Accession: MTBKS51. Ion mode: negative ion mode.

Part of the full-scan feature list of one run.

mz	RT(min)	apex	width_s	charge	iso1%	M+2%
174.868	11.01	1.3e1	5	-	-	-
101.941	11.01	1.1e1	4	-	-	-
135.903	11.01	8.1e0	9	-	-	-
114.938	11.02	2.4e1	6	-	-	-
206.976	11.03	2.4e1	5	-	-	-
172.865	11.03	1.5e1	18	-	-	-
173.865	11.04	1.4e1	6	-	-	-
339.201	11.04	4.4e0	4	-	-	-
162.981	11.05	1.6e1	5	-	-	-
134.891	11.05	1.0e1	7	-	-	-
141.928	11.05	4.1e0	5	-	-	-
178.979	11.06	1.8e1	15	-	-	-
183.015	11.06	1.3e1	4	-	-	-
136.887	11.07	9.2e0	4	-	-	-
113.923	11.07	8.1e0	5	-	-	-
144.924	11.08	3.6e1	21	-	-	-
146.938	11.08	2.1e1	10	-	-	-
103.922	11.09	1.3e1	19	-	-	-
113.933	11.10	1.0e1	6	-	-	-
173.929	11.10	4.8e0	4	-	-	-
134.900	11.11	1.1e1	6	-	-	-
135.900	11.11	1.1e1	5	-	-	-
206.973	11.13	2.9e1	6	-	-	-
262.865	11.13	9.1e0	3	-	-	-
187.971	11.13	8.1e0	6	-	-	-
103.916	11.15	1.0e1	4	-	-	-
297.156	11.15	1.5e1	5	-	-	-
187.850	11.15	1.3e1	8	-	-	-
102.949	11.16	3.6e1	13	-	-	-
476.197	11.16	4.1e0	6	-	-	-
134.897	11.17	1.3e1	5	-	-	-
183.014	11.17	1.3e1	5	-	-	-
501.121	11.17	4.1e0	6	-	-	-
162.981	11.18	1.6e1	4	-	-	-
127.945	11.20	8.1e0	5	-	-	-
218.867	11.22	1.3e1	4	-	-	-
145.931	11.23	1.4e1	7	-	-	-
118.992	11.23	1.1e1	6	-	-	-
112.986	11.23	1.1e1	4	-	-	-
401.803	11.23	3.0e0	5	-	-	-
136.888	11.25	5.1e0	3	-	-	-
162.982	11.26	1.7e1	5	-	-	-
126.931	11.26	1.0e1	5	-	-	-
146.933	11.26	1.8e1	4	-	-	-
143.983	11.26	7.1e0	5	-	-	-
178.978	11.27	1.4e1	7	-	-	-
199.847	11.29	1.0e1	4	-	-	-
146.938	11.30	1.7e1	10	-	-	-
189.859	11.31	6.6e0	5	-	-	-
112.987	11.31	1.0e1	5	-	-	-
102.948	11.32	2.5e1	2	-	-	-
114.936	11.32	2.2e1	18	-	-	-
173.934	11.32	5.1e0	5	-	-	-
709.463	11.33	1.0e1	4	-	-	-
171.938	11.33	8.1e0	6	-	-	-
485.280	11.34	1.2e1	6	-	-	-
297.152	11.35	2.4e1	3	-	-	-
217.863	11.35	1.0e1	3	-	-	-
274.787	11.35	6.1e0	4	-	-	-
206.971	11.36	2.4e1	7	-	-	-
144.924	11.37	3.8e1	18	-	-	-
145.927	11.37	1.4e1	6	-	-	-
113.930	11.37	9.4e0	10	-	-	-
117.928	11.39	3.3e1	15	-	-	-
187.862	11.39	9.8e0	6	-	-	-
118.996	11.40	8.5e0	4	-	-	-
198.861	11.40	7.1e0	5	-	-	-
174.872	11.41	1.3e1	6	-	-	-
103.920	11.41	1.3e1	14	-	-	-
118.933	11.41	1.2e1	4	-	-	-
143.989	11.41	1.0e1	4	-	-	-
505.251	11.42	1.6e1	5	-	-	-
171.926	11.42	6.1e0	5	-	-	-
137.010	11.45	3.4e1	23	-	-	-
136.895	11.45	6.1e0	4	-	-	-
199.856	11.46	1.9e1	4	-	-	-
378.769	11.46	7.1e0	3	-	-	-
102.948	11.47	3.2e1	17	-	-	-
287.771	11.48	3.0e0	6	-	-	-
172.862	11.49	1.2e1	6	-	-	-
270.867	11.49	7.1e0	4	-	-	-
126.933	11.50	1.0e1	9	-	-	-
101.937	11.52	1.3e1	12	-	-	-
265.147	11.53	3.9e1	5	-	-	-
145.928	11.53	1.6e1	10	-	-	-
134.896	11.53	1.4e1	11	-	-	-
272.788	11.53	1.4e1	7	-	-	-
113.923	11.54	7.8e0	6	-	-	-
118.930	11.55	1.2e1	7	-	-	-
172.865	11.57	2.0e1	4	-	-	-
162.981	11.57	2.0e1	6	-	-	-
297.155	11.57	1.9e1	9	-	-	-
187.853	11.57	6.1e0	4	-	-	-
186.875	11.57	6.1e0	7	-	-	-
104.927	11.58	4.1e0	4	-	-	-
637.127	11.59	4.1e0	3	-	-	-
137.007	11.60	3.3e1	5	-	-	-
206.976	11.60	2.5e1	10	-	-	-
187.978	11.60	9.5e0	5	-	-	-
126.928	11.60	9.1e0	3	-	-	-
831.506	11.60	5.1e0	4	-	-	-
265.151	11.61	3.9e1	12	-	-	-
114.939	11.61	1.4e1	3	-	-	-
174.869	11.62	1.3e1	10	-	-	-
144.925	11.63	3.5e1	17	-	-	-
118.926	11.64	1.8e1	4	-	-	-
134.988	11.64	1.0e1	5	-	-	-
127.931	11.64	6.0e0	6	-	-	-
176.857	11.64	6.5e0	5	-	-	-
178.980	11.66	1.1e1	4	-	-	-
118.931	11.67	1.5e1	4	-	-	-
110.945	11.68	7.9e0	2	-	-	-
126.936	11.69	1.4e1	8	-	-	-
297.151	11.73	1.5e1	4	-	-	-
134.898	11.73	1.5e1	4	-	-	-
190.934	11.73	7.1e0	3	-	-	-
125.930	11.74	3.7e1	50	-	-	-
206.970	11.74	2.6e1	8	-	-	-
118.992	11.74	9.1e0	7	-	-	-
104.932	11.75	6.7e0	5	-	-	-
129.934	11.75	5.1e0	5	-	-	-
275.794	11.75	4.1e0	5	-	-	-
486.267	11.75	8.1e0	3	-	-	-
125.871	11.75	6.9e0	4	-	-	-
229.016	11.75	4.1e0	4	-	-	-
103.919	11.76	1.1e1	7	-	-	-
174.868	11.77	1.1e1	3	-	-	-
206.976	11.78	2.4e1	11	-	-	-
101.933	11.78	1.4e1	7	-	-	-
136.895	11.78	8.1e0	5	-	-	-
744.489	11.80	6.1e0	4	-	-	-
118.015	11.80	5.1e0	10	-	-	-
709.466	11.81	8.1e0	6	-	-	-
145.929	11.81	1.6e1	9	-	-	-
200.856	11.82	9.1e0	2	-	-	-
208.828	11.82	4.1e0	4	-	-	-
172.861	11.83	1.5e1	9	-	-	-
174.873	11.86	1.6e1	5	-	-	-
112.985	11.86	1.2e1	13	-	-	-
189.851	11.86	6.7e0	5	-	-	-
102.950	11.86	2.5e1	18	-	-	-
344.866	11.86	8.1e0	5	-	-	-
114.936	11.88	2.7e1	19	-	-	-
176.856	11.89	7.0e0	4	-	-	-
300.873	11.89	3.0e0	5	-	-	-
265.149	11.91	3.7e1	4	-	-	-
134.897	11.91	1.8e1	6	-	-	-
187.978	11.91	1.2e1	10	-	-	-
146.937	11.92	2.1e1	7	-	-	-
190.923	11.92	8.8e0	2	-	-	-
123.908	11.92	5.5e0	5	-	-	-
101.934	11.92	1.9e1	9	-	-	-
199.854	11.92	1.8e1	3	-	-	-
187.849	11.92	1.2e1	6	-	-	-
744.464	11.92	6.1e0	6	-	-	-
709.447	11.94	1.3e1	4	-	-	-
134.987	11.94	1.0e1	2	-	-	-
174.864	11.96	1.7e1	10	-	-	-
189.862	11.96	6.1e0	4	-	-	-
144.923	11.98	4.5e1	14	-	-	-
485.276	11.99	2.2e1	4	-	-	-
134.894	11.99	1.2e1	8	-	-	-
183.015	11.99	1.1e1	5	-	-	-
218.877	12.00	5.1e0	3	-	-	-
112.987	12.01	1.3e1	2	-	-	-
168.991	12.01	9.1e0	2	-	-	-
103.923	12.01	5.1e0	4	-	-	-
265.149	12.02	1.3e1	4	-	-	-
183.010	12.03	1.4e1	8	-	-	-
128.933	12.03	8.3e0	5	-	-	-
110.945	12.03	7.1e0	3	-	-	-
199.856	12.04	2.0e1	4	-	-	-
262.866	12.04	9.1e0	4	-	-	-
173.874	12.05	1.7e1	8	-	-	-
162.983	12.05	1.6e1	7	-	-	-
112.985	12.06	1.3e1	3	-	-	-
125.930	12.07	3.8e1	27	-	-	-
117.929	12.07	3.6e1	12	-	-	-
118.929	12.08	1.3e1	7	-	-	-
200.856	12.08	1.3e1	3	-	-	-
743.475	12.08	1.2e1	4	-	-	-
113.925	12.08	9.4e0	8	-	-	-
103.920	12.08	9.1e0	2	-	-	-
273.784	12.08	4.1e0	3	-	-	-
709.475	12.09	1.4e1	10	-	-	-
485.282	12.10	2.4e1	8	-	-	-
154.939	12.11	7.1e0	3	-	-	-
1381.037	12.12	3.0e0	6	-	-	-
173.938	12.13	6.9e0	4	-	-	-
311.166	12.15	2.0e1	8	-	-	-
178.979	12.15	1.5e1	6	-	-	-
162.979	12.15	1.3e1	6	-	-	-
101.941	12.15	1.3e1	4	-	-	-
833.496	12.15	1.0e1	5	-	-	-
134.992	12.16	9.3e0	4	-	-	-
134.894	12.17	1.6e1	11	-	-	-
109.941	12.17	8.0e0	5	-	-	-
401.806	12.17	5.1e0	5	-	-	-
118.930	12.18	1.5e1	4	-	-	-
118.993	12.18	1.2e1	5	-	-	-
